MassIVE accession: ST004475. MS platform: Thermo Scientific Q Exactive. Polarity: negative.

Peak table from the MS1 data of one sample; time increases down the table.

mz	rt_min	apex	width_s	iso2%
368.156	4.43	4.2e4	18	-
196.025	4.43	4.0e4	15	-
185.093	4.43	3.9e4	9	-
212.031	4.43	3.8e4	12	-
199.009	4.43	3.6e4	19	-
158.910	4.43	3.5e4	19	-
97.066	4.44	2.0e5	19	-
305.161	4.44	1.0e5	12	-
165.030	4.44	9.0e4	11	-
281.098	4.44	8.2e4	11	-
361.187	4.44	6.3e4	10	-
246.003	4.44	5.0e4	45	-
98.949	4.44	5.0e4	48	-
95.050	4.44	5.0e4	15	-
164.000	4.44	4.7e4	47	-
161.884	4.44	4.5e4	20	-
405.213	4.44	3.9e4	14	-
359.171	4.44	3.7e4	8	-
170.082	4.44	3.6e4	18	-
117.069	4.45	1.1e5	14	-
275.150	4.45	6.4e4	14	-
347.171	4.45	6.2e4	12	-
81.953	4.45	6.2e4	13	-
183.037	4.45	5.1e4	16	-
139.076	4.45	5.1e4	20	-
154.051	4.45	3.7e4	27	-
259.119	4.46	2.3e5	39	-
117.056	4.46	1.6e5	77	-
277.129	4.46	1.4e5	39	-
120.980	4.46	1.1e5	17	-
273.134	4.46	8.4e4	15	-
139.015	4.46	5.6e4	25	-
119.947	4.46	4.7e4	18	-
261.134	4.46	4.6e4	17	-
195.077	4.46	4.4e4	19	-
271.119	4.46	4.3e4	13	-
153.982	4.46	4.1e4	18	-
140.987	4.46	4.0e4	24	-
357.192	4.46	3.9e4	10	-
135.971	4.47	2.1e5	38	-
331.176	4.47	6.6e4	13	-
379.197	4.47	4.8e4	11	-
387.202	4.47	3.7e4	8	-
236.096	4.47	3.6e4	21	-
147.066	4.48	6.9e4	31	-
176.984	4.48	3.8e4	31	-
339.200	4.48	3.6e4	39	-
191.108	4.48	3.5e4	25	-
123.057	4.49	1.2e5	130	-
85.004	4.49	4.6e4	50	-
140.963	4.50	3.0e5	9	-
124.052	4.51	2.0e5	4	-
179.919	4.51	6.4e4	40	-
269.964	4.51	4.3e4	40	-
148.906	4.52	2.2e5	19	-
140.963	4.53	3.3e5	13	-
116.032	4.53	2.2e5	4	-
311.975	4.53	5.2e4	42	-
123.858	4.53	4.4e4	51	-
514.672	4.57	3.7e4	12	-
141.070	4.58	3.1e5	6	-
182.921	4.63	2.2e5	15	-
254.982	4.63	1.3e5	27	-
288.014	4.63	7.1e4	51	-
123.989	4.63	5.8e4	17	-
74.024	4.63	5.0e4	24	-
121.072	4.66	3.8e4	27	-
513.665	4.67	4.5e4	20	-
204.970	4.68	4.2e4	40	-
239.087	4.68	3.5e4	21	-
302.155	4.71	6.6e4	11	-
141.070	4.72	3.3e5	7	-
114.936	4.72	2.3e5	6	-
222.135	4.73	1.8e5	7	-
184.919	4.73	9.2e4	62	-
158.910	4.73	3.9e4	4	-
140.964	4.74	2.9e5	8	-
310.091	4.74	2.3e5	14	-
501.665	4.77	3.8e4	18	-
168.013	4.78	8.0e4	37	-
423.175	4.78	3.6e4	14	-
146.046	4.79	5.9e4	24	-
103.024	4.79	4.6e4	4	-
248.973	4.81	3.5e4	36	-
246.056	4.85	6.9e4	26	-
242.052	4.86	7.4e4	36	-
274.068	4.86	5.7e4	37	-
103.025	4.86	4.6e4	23	-
247.948	4.86	4.5e4	14	-
148.906	4.87	1.4e5	7	-
184.996	4.88	6.3e4	11	-
248.198	4.88	4.6e4	14	-
204.970	4.88	4.5e4	4	-
83.001	4.88	3.9e4	21	-
114.936	4.89	2.4e5	10	-
185.157	4.89	6.9e4	10	-
123.946	4.89	4.4e4	48	-
167.016	4.89	3.6e4	37	-
182.921	4.93	2.2e5	22	-
90.019	4.96	2.8e5	36	-
140.964	4.96	2.5e5	3	-
203.930	4.97	3.5e4	37	-
114.936	4.98	2.3e5	4	-
204.970	5.02	5.7e4	8	-
349.082	5.04	4.6e4	32	-
114.936	5.05	2.4e5	4	-
261.067	5.05	6.4e4	36	-
212.068	5.06	5.5e4	33	-
148.906	5.09	1.7e5	20	-
204.970	5.09	5.4e4	3	-
213.015	5.10	6.4e4	39	-
299.069	5.10	3.5e4	33	-
171.958	5.11	2.7e5	65	-
173.956	5.11	1.2e5	67	-
185.157	5.11	9.1e4	24	-
267.079	5.11	8.8e4	31	-
248.196	5.11	5.5e4	36	-
207.058	5.11	4.0e4	30	-
154.062	5.12	2.0e5	33	-
213.150	5.12	7.1e4	40	-
337.044	5.12	5.9e4	18	-
184.995	5.13	9.6e4	11	-
288.054	5.13	3.7e4	24	-
143.023	5.14	1.7e5	35	-
105.019	5.14	1.5e5	15	-
75.000	5.14	8.2e4	31	-
156.027	5.14	6.3e4	31	-
134.915	5.15	5.3e4	11	-
416.142	5.15	3.6e4	25	-
87.027	5.15	3.6e4	16	-
114.936	5.16	4.0e5	5	-
179.056	5.16	1.3e5	32	-
159.939	5.16	7.8e4	56	-
187.072	5.16	7.7e4	12	-
158.911	5.16	4.9e4	24	-
184.073	5.17	3.7e5	32	-
211.073	5.17	2.8e5	32	-
378.142	5.17	2.7e5	9	-
116.935	5.17	2.1e5	31	-
242.176	5.17	1.8e5	9	-
220.049	5.17	1.7e5	9	-
118.970	5.17	1.6e5	12	-
565.229	5.17	1.5e5	12	-
291.145	5.17	9.1e4	32	-
212.835	5.17	7.7e4	24	-
131.045	5.17	6.6e4	34	-
197.808	5.17	6.6e4	7	-
377.146	5.17	6.6e4	9	-
134.815	5.17	5.6e4	11	-
166.062	5.17	5.5e4	25	-
132.819	5.17	5.5e4	23	-
136.862	5.18	1.7e5	73	-
187.080	5.18	1.0e5	33	-
373.125	5.18	9.0e4	9	-
195.077	5.18	8.5e4	6	-
86.025	5.18	5.1e4	9	-
257.139	5.18	4.5e4	40	-
475.133	5.18	4.5e4	30	-
132.013	5.18	3.7e4	19	-
199.805	5.18	3.7e4	5	-
160.842	5.18	3.7e4	8	-
247.843	5.18	3.6e4	47	-
141.071	5.19	3.8e5	12	-
88.004	5.19	1.3e5	26	-
244.094	5.19	1.3e5	30	-
250.076	5.19	1.2e5	35	-
289.050	5.19	1.1e5	36	-
100.031	5.19	8.9e4	28	-
195.811	5.19	5.6e4	9	-
145.014	5.19	5.3e4	24	-
387.026	5.19	4.6e4	21	-
140.964	5.20	3.9e5	8	-
371.160	5.20	3.1e5	28	-
247.068	5.20	2.6e5	34	-
131.035	5.20	2.2e5	20	-
138.860	5.20	2.0e5	27	-
327.100	5.20	1.7e5	31	-
184.996	5.20	9.6e4	14	-
243.124	5.20	8.9e4	45	-
377.130	5.20	7.5e4	17	-
381.150	5.20	7.3e4	11	-
117.038	5.20	5.8e4	28	-
215.033	5.20	5.2e4	11	-
409.103	5.20	4.8e4	31	-
192.958	5.20	4.8e4	11	-
345.016	5.20	4.7e4	41	-
227.129	5.20	4.0e4	8	-
120.987	5.20	4.0e4	42	-
564.233	5.20	3.8e4	14	-
136.052	5.21	3.1e5	33	-
89.043	5.21	1.8e5	32	-
221.800	5.21	1.1e5	24	-
115.004	5.21	8.7e4	9	-
210.076	5.21	6.7e4	31	-
214.833	5.21	6.3e4	25	-
126.903	5.21	5.4e4	22	-
222.046	5.21	4.7e4	10	-
392.141	5.21	4.3e4	18	-
225.027	5.21	4.0e4	26	-
186.077	5.21	3.7e4	44	-
